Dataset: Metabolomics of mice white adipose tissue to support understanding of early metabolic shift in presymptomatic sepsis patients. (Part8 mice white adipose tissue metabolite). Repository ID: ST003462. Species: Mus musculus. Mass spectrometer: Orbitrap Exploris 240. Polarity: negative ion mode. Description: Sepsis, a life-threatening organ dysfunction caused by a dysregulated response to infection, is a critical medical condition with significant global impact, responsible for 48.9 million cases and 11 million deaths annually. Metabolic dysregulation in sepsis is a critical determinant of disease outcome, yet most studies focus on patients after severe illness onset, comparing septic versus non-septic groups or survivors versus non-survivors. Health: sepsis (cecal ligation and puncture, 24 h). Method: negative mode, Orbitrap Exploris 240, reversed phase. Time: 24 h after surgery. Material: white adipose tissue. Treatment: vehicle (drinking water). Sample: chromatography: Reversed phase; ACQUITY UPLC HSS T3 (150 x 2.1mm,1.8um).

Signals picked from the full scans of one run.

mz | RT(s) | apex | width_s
346.864 | 847 | 5.1e4 | 7
251.938 | 847 | 3.9e4 | 16
133.907 | 848 | 2.0e5 | 304
102.934 | 848 | 8.2e4 | 5
414.851 | 848 | 3.8e4 | 22
790.696 | 848 | 3.3e4 | 5
541.824 | 848 | 4.2e4 | 12
192.890 | 848 | 3.7e4 | 11
597.790 | 848 | 3.5e4 | 5
533.808 | 849 | 3.8e4 | 9
104.929 | 849 | 3.3e4 | 14
181.977 | 849 | 3.3e4 | 5
355.849 | 849 | 3.2e4 | 7
561.865 | 850 | 3.4e4 | 14
398.887 | 850 | 4.1e4 | 9
591.762 | 850 | 4.0e4 | 6
264.889 | 850 | 4.0e4 | 36
550.799 | 850 | 3.6e4 | 9
556.720 | 850 | 3.6e4 | 29
123.911 | 850 | 3.4e4 | 13
617.768 | 850 | 3.2e4 | 20
622.707 | 851 | 6.0e4 | 114
394.817 | 851 | 3.6e4 | 23
173.876 | 851 | 3.2e4 | 12
404.954 | 851 | 3.2e4 | 12
166.994 | 852 | 4.1e4 | 78
417.848 | 852 | 3.7e4 | 12
342.825 | 852 | 3.2e4 | 5
290.890 | 852 | 4.6e4 | 5
238.858 | 852 | 4.0e4 | 14
251.915 | 852 | 3.9e4 | 7
463.890 | 852 | 3.4e4 | 7
206.855 | 852 | 3.4e4 | 26
181.907 | 852 | 3.3e4 | 16
204.897 | 852 | 3.1e4 | 9
175.962 | 853 | 6.4e4 | 34
522.776 | 853 | 3.7e4 | 16
186.934 | 853 | 3.5e4 | 34
468.816 | 853 | 3.5e4 | 4
157.881 | 853 | 3.4e4 | 5
